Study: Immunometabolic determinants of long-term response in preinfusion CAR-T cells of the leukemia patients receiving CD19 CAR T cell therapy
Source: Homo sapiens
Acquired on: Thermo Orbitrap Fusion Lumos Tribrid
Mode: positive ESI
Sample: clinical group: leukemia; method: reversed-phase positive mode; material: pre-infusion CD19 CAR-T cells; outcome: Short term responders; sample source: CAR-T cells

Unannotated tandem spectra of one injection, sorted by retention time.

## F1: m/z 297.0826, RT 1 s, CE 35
strong (>30%): 73.047 267.000 281.052 283.031
medium (5-30%): 91.057 225.043 227.023 265.020
weak (<5%): 209.012 229.002

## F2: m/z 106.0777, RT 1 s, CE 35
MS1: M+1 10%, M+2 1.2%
strong (>30%): 91.054
medium (5-30%): 65.039 106.078

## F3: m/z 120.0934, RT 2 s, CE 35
strong (>30%): 50.712 79.630 88.387 90.924 91.334 93.787 104.853 116.848

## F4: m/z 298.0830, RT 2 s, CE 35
strong (>30%): 268.000 282.052 284.031
medium (5-30%): 73.047 91.057 225.043 226.043 266.021 266.999 283.031

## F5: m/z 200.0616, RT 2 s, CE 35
strong (>30%): 55.934 114.971 135.945
medium (5-30%): 72.937 90.948 96.961 107.950 128.951 158.961 176.981

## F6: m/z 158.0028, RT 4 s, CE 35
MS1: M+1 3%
strong (>30%): 78.997 97.008 106.992 111.968 125.003
medium (5-30%): 54.947 60.986 70.942
weak (<5%): 63.002 129.979

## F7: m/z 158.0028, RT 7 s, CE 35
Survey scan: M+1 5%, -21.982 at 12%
strong (>30%): 78.997 97.008 106.992 111.968 125.003
medium (5-30%): 54.947 60.986 70.942 88.952 129.979

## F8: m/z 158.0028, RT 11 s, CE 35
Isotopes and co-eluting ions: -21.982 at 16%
strong (>30%): 78.997 97.008 106.992 111.968 125.003
medium (5-30%): 54.947 60.986 70.942 112.076 129.979

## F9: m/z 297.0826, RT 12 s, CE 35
strong (>30%): 73.047 267.000 281.052 283.031
medium (5-30%): 91.057 225.043 227.023 265.020
weak (<5%): 209.012 229.002

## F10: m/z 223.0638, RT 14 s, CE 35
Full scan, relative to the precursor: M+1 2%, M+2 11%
strong (>30%): 209.012 211.009
medium (5-30%): 73.047 91.057 95.085 191.001 192.999 207.032
weak (<5%): 107.086 156.975

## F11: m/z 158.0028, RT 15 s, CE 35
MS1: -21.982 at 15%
strong (>30%): 78.997 97.007 106.992 111.968 125.003
medium (5-30%): 54.947 60.986 70.942 112.076 129.979

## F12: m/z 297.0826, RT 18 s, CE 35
strong (>30%): 267.000 281.052 283.031
medium (5-30%): 73.047 91.057 225.043 265.020
weak (<5%): 223.028 227.023 229.002

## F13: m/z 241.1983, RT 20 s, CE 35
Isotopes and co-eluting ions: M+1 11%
strong (>30%): 75.026 93.037 241.199
medium (5-30%): 115.057 213.167 225.043
weak (<5%): 55.054 81.070 95.086 169.933

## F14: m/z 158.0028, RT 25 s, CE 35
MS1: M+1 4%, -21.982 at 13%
strong (>30%): 78.997 97.007 106.992 111.968 125.002
medium (5-30%): 54.947 60.986 70.942 112.076
weak (<5%): 87.044

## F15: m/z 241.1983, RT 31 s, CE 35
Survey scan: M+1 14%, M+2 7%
strong (>30%): 75.026 93.037 241.199
medium (5-30%): 115.057 213.167 225.044
weak (<5%): 59.031 69.070 79.054 81.070

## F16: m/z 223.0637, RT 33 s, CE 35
strong (>30%): 210.012
medium (5-30%): 73.047 114.948 132.959 137.964 155.975 192.001 200.973 208.033 209.012

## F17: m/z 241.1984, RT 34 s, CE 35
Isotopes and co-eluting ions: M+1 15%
strong (>30%): 75.026 93.037 241.199
medium (5-30%): 115.057 213.167 225.043
weak (<5%): 55.054 81.070 95.086 119.052

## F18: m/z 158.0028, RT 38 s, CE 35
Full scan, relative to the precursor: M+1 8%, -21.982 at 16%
strong (>30%): 78.997 97.008 106.992 111.968 125.003
medium (5-30%): 54.947 60.986 70.942 112.076
weak (<5%): 129.979

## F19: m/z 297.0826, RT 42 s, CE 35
strong (>30%): 73.047 266.999 281.051 283.031
medium (5-30%): 91.057 225.043 229.002 265.020
weak (<5%): 227.022 248.989

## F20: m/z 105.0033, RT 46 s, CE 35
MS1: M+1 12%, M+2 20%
strong (>30%): 86.993 105.003
medium (5-30%): 68.982

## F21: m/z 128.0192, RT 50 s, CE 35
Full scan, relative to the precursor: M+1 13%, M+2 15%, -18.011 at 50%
strong (>30%): 88.990 102.022 107.001
medium (5-30%): 70.980 78.997 84.011 84.044 97.008 112.006 120.033

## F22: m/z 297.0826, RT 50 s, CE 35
strong (>30%): 73.047 266.999 281.052 283.031
medium (5-30%): 91.057 225.043 227.023 229.002 265.020
weak (<5%): 248.989

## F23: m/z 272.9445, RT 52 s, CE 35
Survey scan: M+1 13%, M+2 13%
strong (>30%): 90.977
medium (5-30%): 204.957

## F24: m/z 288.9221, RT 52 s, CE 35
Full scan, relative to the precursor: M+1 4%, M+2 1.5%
strong (>30%): 90.977 220.935

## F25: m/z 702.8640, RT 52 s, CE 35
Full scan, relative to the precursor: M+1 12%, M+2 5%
strong (>30%): 90.977 158.966 226.954 362.930 430.918
medium (5-30%): 294.942
weak (<5%): 498.907

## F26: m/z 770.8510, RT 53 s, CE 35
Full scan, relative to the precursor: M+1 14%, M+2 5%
strong (>30%): 158.964 226.952 362.927 430.914
medium (5-30%): 90.977 498.902
weak (<5%): 294.940 566.889

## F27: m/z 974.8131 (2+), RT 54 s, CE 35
strong (>30%): 226.952 362.927 430.915
medium (5-30%): 158.964 294.940 498.902 566.890 634.877 702.865 770.852

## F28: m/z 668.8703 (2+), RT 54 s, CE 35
strong (>30%): 158.964 226.952
medium (5-30%): 362.927 430.914 498.902 566.889 634.877 702.864
weak (<5%): 294.939 770.851

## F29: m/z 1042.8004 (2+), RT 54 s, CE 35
strong (>30%): 226.952 362.927 430.915
medium (5-30%): 158.964 498.902 566.890 634.877 702.865 770.852 838.840

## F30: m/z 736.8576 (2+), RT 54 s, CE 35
strong (>30%): 226.952 430.915
medium (5-30%): 158.964 362.927 498.902 566.890 634.877 702.865 770.852
weak (<5%): 294.940

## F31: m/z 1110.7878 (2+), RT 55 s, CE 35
strong (>30%): 226.952 362.927 430.915
medium (5-30%): 158.964 498.902 566.890 634.877 702.865 770.852 838.839

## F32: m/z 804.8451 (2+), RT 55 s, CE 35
strong (>30%): 226.952 362.927 430.914
medium (5-30%): 158.964 498.902 566.889 634.877 702.864 770.851 838.839

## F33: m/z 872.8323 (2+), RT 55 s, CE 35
strong (>30%): 226.952 362.927 430.914
medium (5-30%): 158.964 498.902 566.890 634.877 702.865 770.852 838.839

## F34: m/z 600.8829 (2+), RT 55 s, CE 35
strong (>30%): 158.964 226.952
medium (5-30%): 362.927 430.914 498.902 566.889
weak (<5%): 227.955 294.939 634.876 702.863

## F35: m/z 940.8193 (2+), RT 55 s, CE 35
strong (>30%): 226.952 362.927 430.915
medium (5-30%): 158.964 498.902 566.890 634.877 702.865 838.840 906.827

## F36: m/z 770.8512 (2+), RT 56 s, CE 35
strong (>30%): 226.952 362.927 430.914
medium (5-30%): 158.964 498.902 566.889
weak (<5%): 178.286 294.939 634.876

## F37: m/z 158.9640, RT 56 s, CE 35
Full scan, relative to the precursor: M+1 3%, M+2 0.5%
strong (>30%): 90.977

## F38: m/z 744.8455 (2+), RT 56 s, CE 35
strong (>30%): 226.952 242.926
medium (5-30%): 158.964 200.952 336.928 362.928 378.901 430.915 472.904 702.868

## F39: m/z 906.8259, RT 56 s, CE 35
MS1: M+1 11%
strong (>30%): 158.964 226.952 430.914
medium (5-30%): 244.871 312.858 314.856 362.927 498.902 566.748 576.777

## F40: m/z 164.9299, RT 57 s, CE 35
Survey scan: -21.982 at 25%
strong (>30%): 62.982 164.930

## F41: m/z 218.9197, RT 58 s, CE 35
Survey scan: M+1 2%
strong (>30%): 82.945
medium (5-30%): 90.977 159.050 177.061
weak (<5%): 62.982 80.948 86.993

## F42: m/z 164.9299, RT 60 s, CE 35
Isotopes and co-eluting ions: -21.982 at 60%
strong (>30%): 62.982 164.930

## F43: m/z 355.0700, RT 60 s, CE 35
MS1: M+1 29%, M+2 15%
strong (>30%): 73.047 91.057 285.010 286.010
medium (5-30%): 74.046 74.050 92.057 92.061 268.979 269.979

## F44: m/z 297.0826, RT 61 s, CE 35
strong (>30%): 266.999 281.051 283.031
medium (5-30%): 59.060 73.047 91.057 180.904 225.043 265.020
weak (<5%): 229.002

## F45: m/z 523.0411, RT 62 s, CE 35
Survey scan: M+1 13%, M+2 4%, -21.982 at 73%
strong (>30%): 403.083 523.041
medium (5-30%): 120.987 177.014 305.085
weak (<5%): 104.992 267.045 283.070

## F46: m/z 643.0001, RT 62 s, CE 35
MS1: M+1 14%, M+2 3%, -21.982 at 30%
strong (>30%): 403.083 643.001
medium (5-30%): 120.987 164.930 177.014 305.085 523.042 545.024
weak (<5%): 104.992 624.990

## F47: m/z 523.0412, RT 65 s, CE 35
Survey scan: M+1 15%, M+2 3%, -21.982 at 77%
strong (>30%): 403.082 523.041
medium (5-30%): 120.987 177.014 305.085
weak (<5%): 104.992 164.930 267.045 283.070

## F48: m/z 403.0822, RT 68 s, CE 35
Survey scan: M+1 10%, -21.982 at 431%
strong (>30%): 177.014 403.082
medium (5-30%): 104.992 120.987 164.930 186.912 283.070 288.860 305.085 306.871

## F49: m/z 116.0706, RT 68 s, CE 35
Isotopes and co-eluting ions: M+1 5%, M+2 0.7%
strong (>30%): 70.065
medium (5-30%): 116.071

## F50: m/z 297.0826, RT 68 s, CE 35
strong (>30%): 266.999 281.051 283.031
medium (5-30%): 73.047 91.057 225.043 229.002 265.020
weak (<5%): 209.012 227.022

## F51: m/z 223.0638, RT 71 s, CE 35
strong (>30%): 210.012
medium (5-30%): 73.047 91.057 114.948 192.001 205.883 208.033 209.012
weak (<5%): 197.975 211.991

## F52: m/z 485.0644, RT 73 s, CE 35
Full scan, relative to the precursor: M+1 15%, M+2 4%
strong (>30%): 365.106
medium (5-30%): 185.042 203.053
weak (<5%): 142.948

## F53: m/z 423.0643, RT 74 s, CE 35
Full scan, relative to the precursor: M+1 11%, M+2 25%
strong (>30%): 365.106
medium (5-30%): 185.042 203.053

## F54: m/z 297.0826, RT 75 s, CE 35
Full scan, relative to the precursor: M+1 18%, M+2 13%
strong (>30%): 267.000 281.052 283.031
medium (5-30%): 73.047 91.057 225.043 265.020
weak (<5%): 223.028 227.023 229.002

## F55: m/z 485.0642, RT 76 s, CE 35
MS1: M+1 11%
strong (>30%): 365.105
medium (5-30%): 185.042 203.053
weak (<5%): 142.948

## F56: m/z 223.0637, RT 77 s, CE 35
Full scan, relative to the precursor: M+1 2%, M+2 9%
strong (>30%): 209.012 211.009
medium (5-30%): 73.047 91.057 164.930 191.001 192.998 207.032
weak (<5%): 93.037 170.914

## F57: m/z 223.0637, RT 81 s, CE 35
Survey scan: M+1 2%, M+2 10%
strong (>30%): 209.012 211.009
medium (5-30%): 73.047 91.057 151.024 191.001 207.032
weak (<5%): 75.044 170.914 192.998

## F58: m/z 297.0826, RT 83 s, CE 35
strong (>30%): 73.047 266.999 281.051 283.031
medium (5-30%): 91.057 225.043 227.022 265.020
weak (<5%): 209.012 229.002

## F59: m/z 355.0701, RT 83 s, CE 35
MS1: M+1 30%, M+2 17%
strong (>30%): 73.047 91.057 285.010 286.010
medium (5-30%): 74.046 74.050 92.057 92.061 268.979 269.979

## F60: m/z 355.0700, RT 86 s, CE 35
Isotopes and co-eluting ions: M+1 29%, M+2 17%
strong (>30%): 73.047 91.057 269.979 285.010 286.010
medium (5-30%): 74.046 74.050 92.057 92.060 268.978

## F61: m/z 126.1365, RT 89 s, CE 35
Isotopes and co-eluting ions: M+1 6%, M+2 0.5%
strong (>30%): 62.089
medium (5-30%): 58.070 60.075 61.092 65.087 126.136

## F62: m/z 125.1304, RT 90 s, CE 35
strong (>30%): 61.092
medium (5-30%): 61.082 62.089 81.046 97.008 97.041 125.130
weak (<5%): 60.086 78.997 79.054

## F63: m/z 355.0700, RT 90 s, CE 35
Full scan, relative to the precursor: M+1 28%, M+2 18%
strong (>30%): 73.047 91.057 269.979 285.010 286.010
medium (5-30%): 74.046 74.050 92.057 92.060 268.978

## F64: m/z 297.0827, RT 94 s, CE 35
strong (>30%): 73.047 266.999 281.051 283.031
medium (5-30%): 91.057 225.043 227.023 265.020
weak (<5%): 209.012 229.002

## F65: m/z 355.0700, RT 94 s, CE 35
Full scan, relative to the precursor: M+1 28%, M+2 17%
strong (>30%): 73.047 91.057 269.979 285.010 286.010
medium (5-30%): 74.046 74.050 92.057 92.061 268.979

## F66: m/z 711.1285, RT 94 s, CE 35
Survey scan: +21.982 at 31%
strong (>30%): 136.062 152.057 348.071
medium (5-30%): 364.066
weak (<5%): 97.028

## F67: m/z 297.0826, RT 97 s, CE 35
strong (>30%): 73.047 266.999 281.051 283.031
medium (5-30%): 91.057 225.043 265.020
weak (<5%): 209.012 227.023 229.002

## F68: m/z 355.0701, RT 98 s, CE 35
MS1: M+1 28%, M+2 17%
strong (>30%): 73.047 91.057 285.010 286.010
medium (5-30%): 74.046 74.050 92.057 92.061 268.979 269.979

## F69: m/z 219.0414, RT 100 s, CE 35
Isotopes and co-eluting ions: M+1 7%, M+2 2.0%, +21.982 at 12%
strong (>30%): 219.042
weak (<5%): 95.049 118.942 133.101 154.942 172.952 173.036 176.974 201.032 203.143

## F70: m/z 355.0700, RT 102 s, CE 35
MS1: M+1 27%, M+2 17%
strong (>30%): 73.047 91.057 269.979 285.010 286.010
medium (5-30%): 74.046 74.050 92.057 92.061 268.979

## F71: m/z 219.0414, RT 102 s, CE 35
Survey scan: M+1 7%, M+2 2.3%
strong (>30%): 103.902 143.996 159.038 196.932

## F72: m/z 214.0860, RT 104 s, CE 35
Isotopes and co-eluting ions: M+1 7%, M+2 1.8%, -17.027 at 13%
strong (>30%): 131.031 132.037 133.043 141.015 142.021 151.054 160.032
medium (5-30%): 70.003 130.025 179.049

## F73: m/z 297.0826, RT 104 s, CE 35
strong (>30%): 267.000 281.052 283.031
medium (5-30%): 73.047 91.057 225.043 265.020
weak (<5%): 135.004 227.023 229.002

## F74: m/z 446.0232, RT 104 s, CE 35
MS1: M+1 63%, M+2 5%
strong (>30%): 205.981 223.992 360.029
medium (5-30%): 73.047 91.057 106.001 149.991 359.029 402.033 430.089

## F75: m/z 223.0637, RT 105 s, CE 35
strong (>30%): 209.012 211.009
medium (5-30%): 73.047 75.044 91.057 191.001 192.997 207.032
weak (<5%): 57.070 83.086

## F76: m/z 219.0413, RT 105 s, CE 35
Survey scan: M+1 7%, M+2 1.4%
strong (>30%): 219.041
weak (<5%): 58.971 68.029 101.103 121.101 154.942 172.952 173.036 201.030 203.143

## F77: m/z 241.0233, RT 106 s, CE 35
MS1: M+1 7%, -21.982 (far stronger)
strong (>30%): 75.026 93.037 135.000
medium (5-30%): 62.982 95.085 107.038 115.057 177.984 225.043 241.024

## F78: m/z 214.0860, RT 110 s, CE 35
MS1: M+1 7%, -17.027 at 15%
strong (>30%): 131.031 132.037 133.043 151.054 160.032
medium (5-30%): 70.003 141.015 142.021 169.933 179.049

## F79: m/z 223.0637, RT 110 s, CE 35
strong (>30%): 209.012 211.009
medium (5-30%): 73.047 91.057 191.001 207.032
weak (<5%): 81.070 95.086 151.024 192.998

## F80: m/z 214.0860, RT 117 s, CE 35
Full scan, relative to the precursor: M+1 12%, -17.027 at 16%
strong (>30%): 131.031 132.037 133.043 141.015 142.021 151.054 160.032 169.933 179.049
medium (5-30%): 130.025

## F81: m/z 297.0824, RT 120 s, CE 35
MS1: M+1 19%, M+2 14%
strong (>30%): 73.047 266.999 281.051 283.031
medium (5-30%): 91.057 225.043 227.022 229.001 265.020
weak (<5%): 209.012

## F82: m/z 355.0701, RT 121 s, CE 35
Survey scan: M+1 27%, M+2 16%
strong (>30%): 73.047 91.057 285.010 286.010
medium (5-30%): 74.046 74.050 92.057 92.061 268.979 269.979

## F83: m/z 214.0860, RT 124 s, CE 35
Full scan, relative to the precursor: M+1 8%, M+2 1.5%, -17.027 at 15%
strong (>30%): 131.031 132.037 133.043 141.015 142.021 151.054 160.032
medium (5-30%): 70.003 130.024 179.049

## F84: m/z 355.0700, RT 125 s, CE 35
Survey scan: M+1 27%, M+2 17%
strong (>30%): 73.047 91.057 285.010 286.010
medium (5-30%): 74.046 74.050 92.057 92.061 268.979 269.979

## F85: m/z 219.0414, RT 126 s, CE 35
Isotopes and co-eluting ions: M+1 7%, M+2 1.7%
strong (>30%): 219.041
weak (<5%): 93.070 95.049 119.086 130.050 154.942 172.952 173.036 201.031 203.143

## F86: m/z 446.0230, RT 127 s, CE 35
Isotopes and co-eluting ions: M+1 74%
strong (>30%): 205.981 223.992 360.029
medium (5-30%): 73.047 91.057 106.001 149.991 359.029 402.033 430.090

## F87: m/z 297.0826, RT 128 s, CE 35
strong (>30%): 266.999 281.051 283.031
medium (5-30%): 73.047 91.057 225.043 265.020
weak (<5%): 135.004 227.022 229.002

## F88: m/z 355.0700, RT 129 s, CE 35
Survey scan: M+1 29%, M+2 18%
strong (>30%): 73.047 91.057 285.010 286.011
medium (5-30%): 74.046 74.050 92.057 92.061 268.979 269.979

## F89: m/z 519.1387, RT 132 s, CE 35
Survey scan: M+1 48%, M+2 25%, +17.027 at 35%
strong (>30%): 149.045 281.051 299.062
medium (5-30%): 73.047 91.057 167.055 283.031 344.977 359.029 415.038

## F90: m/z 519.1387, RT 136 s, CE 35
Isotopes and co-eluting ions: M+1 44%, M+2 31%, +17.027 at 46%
strong (>30%): 149.045 281.051 299.062
medium (5-30%): 73.047 91.057 167.055 283.031 344.977 359.029 415.038

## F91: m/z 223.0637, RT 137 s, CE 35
strong (>30%): 209.012 211.009
medium (5-30%): 73.047 91.057 95.085 169.035 207.032
weak (<5%): 81.070 93.054 196.933

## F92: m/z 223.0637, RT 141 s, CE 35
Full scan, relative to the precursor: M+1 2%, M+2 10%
strong (>30%): 209.012 211.009
medium (5-30%): 73.047 91.057 151.024 191.001 207.032
weak (<5%): 95.085 105.034 192.998

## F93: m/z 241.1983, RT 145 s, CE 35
strong (>30%): 75.026 93.037 241.199
medium (5-30%): 115.057 135.000 169.933 213.167 225.044
weak (<5%): 55.054 223.064

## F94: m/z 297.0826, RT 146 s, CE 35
strong (>30%): 266.999 281.051 283.031
medium (5-30%): 73.047 91.057 225.043 227.022 229.002 265.020
weak (<5%): 209.012

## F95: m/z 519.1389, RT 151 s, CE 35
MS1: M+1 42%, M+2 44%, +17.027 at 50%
strong (>30%): 149.045 281.051 299.062
medium (5-30%): 73.047 91.057 167.055 283.031 344.977 359.029 415.037

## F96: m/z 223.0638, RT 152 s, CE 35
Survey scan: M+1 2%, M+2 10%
strong (>30%): 209.012 211.009
medium (5-30%): 73.047 91.057 191.001 192.998 207.032
weak (<5%): 93.054 95.085 169.035

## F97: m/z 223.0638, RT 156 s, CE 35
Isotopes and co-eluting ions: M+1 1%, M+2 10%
strong (>30%): 209.012 211.009
medium (5-30%): 73.047 75.044 91.057 191.001 192.998 207.032
weak (<5%): 81.070 93.036

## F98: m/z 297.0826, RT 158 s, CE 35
strong (>30%): 266.999 281.051 283.031
medium (5-30%): 73.047 91.057 225.043 227.022 229.002 265.020
weak (<5%): 285.010

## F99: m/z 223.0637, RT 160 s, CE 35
strong (>30%): 179.017 209.012 211.009
medium (5-30%): 56.965 73.047 91.057 132.005 178.010 197.027 207.033

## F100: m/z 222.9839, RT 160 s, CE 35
strong (>30%): 209.012
medium (5-30%): 73.047 91.057 131.982 207.032
weak (<5%): 151.024 169.035 176.978 191.001 222.984

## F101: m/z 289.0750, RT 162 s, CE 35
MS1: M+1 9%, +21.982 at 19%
strong (>30%): 184.028 185.034
medium (5-30%): 58.037 155.026 156.033 167.023 224.053 241.058 269.052 271.065

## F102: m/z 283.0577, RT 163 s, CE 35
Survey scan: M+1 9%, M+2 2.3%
strong (>30%): 179.017 197.027 268.979
medium (5-30%): 56.965 113.994 132.005 160.000 161.006 178.010 283.058

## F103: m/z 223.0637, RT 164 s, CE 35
strong (>30%): 179.017 209.012 211.009
medium (5-30%): 56.965 73.047 91.057 132.005 178.010 197.027 207.032

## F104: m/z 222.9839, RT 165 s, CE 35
strong (>30%): 209.012
medium (5-30%): 73.047 91.057 131.982 207.032 222.984
weak (<5%): 151.024 169.035 191.001 214.986

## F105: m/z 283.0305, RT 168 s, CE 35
strong (>30%): 179.017 268.979
medium (5-30%): 56.965 113.994 161.006 178.010 197.027 240.947 266.999 283.031

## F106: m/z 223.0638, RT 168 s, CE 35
strong (>30%): 209.012 211.009
medium (5-30%): 73.047 91.057 93.036 132.004 178.010 179.017 197.027 207.032

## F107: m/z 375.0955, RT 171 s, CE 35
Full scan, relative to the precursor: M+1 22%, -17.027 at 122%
strong (>30%): 73.046 75.043 91.057 93.054 287.007 289.004 357.068 359.065
medium (5-30%): 270.975 288.007

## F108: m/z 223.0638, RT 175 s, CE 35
strong (>30%): 209.012 211.009
medium (5-30%): 73.047 91.057 151.024 191.001 192.998 207.032
weak (<5%): 95.086 105.034

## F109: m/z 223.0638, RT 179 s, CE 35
strong (>30%): 209.012 211.009
medium (5-30%): 73.047 91.057 191.002 207.032 210.991
weak (<5%): 93.037 105.034 151.024

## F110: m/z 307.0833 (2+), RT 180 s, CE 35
strong (>30%): 84.044 130.050 231.044
medium (5-30%): 76.039 131.045 177.033 179.049 235.021 243.044 355.075

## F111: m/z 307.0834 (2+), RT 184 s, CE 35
strong (>30%): 84.044 130.050 231.044
medium (5-30%): 76.039 131.045 162.022 177.033 179.049 235.021 355.075

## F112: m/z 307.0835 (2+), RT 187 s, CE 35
strong (>30%): 84.044 130.050 231.044 355.075
medium (5-30%): 131.045 162.022 177.033 179.049 235.021 243.044

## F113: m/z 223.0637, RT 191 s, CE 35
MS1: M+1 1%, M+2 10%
strong (>30%): 209.012 211.009
medium (5-30%): 73.047 91.057 191.001 207.032
weak (<5%): 151.024 192.998 210.012 216.983

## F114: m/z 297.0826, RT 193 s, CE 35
strong (>30%): 267.000 281.051 283.031
medium (5-30%): 73.047 91.057 225.043 227.023 265.020
weak (<5%): 229.002 285.010

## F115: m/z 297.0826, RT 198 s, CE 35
strong (>30%): 73.047 266.999 281.051 283.031
medium (5-30%): 91.057 225.043 265.020
weak (<5%): 209.012 227.022 229.002

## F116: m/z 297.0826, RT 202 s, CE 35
strong (>30%): 73.047 266.999 281.051 283.031
medium (5-30%): 91.057 225.043 227.022 229.002 265.020
weak (<5%): 285.010

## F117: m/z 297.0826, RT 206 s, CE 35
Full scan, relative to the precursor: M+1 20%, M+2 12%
strong (>30%): 73.047 266.999 281.051 283.031
medium (5-30%): 91.057 225.043 227.023 229.002 265.020
weak (<5%): 223.027

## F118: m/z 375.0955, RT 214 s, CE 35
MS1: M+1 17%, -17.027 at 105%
strong (>30%): 73.047 75.043 91.057 287.007 289.004 357.067 359.065
medium (5-30%): 93.054 270.975 288.007
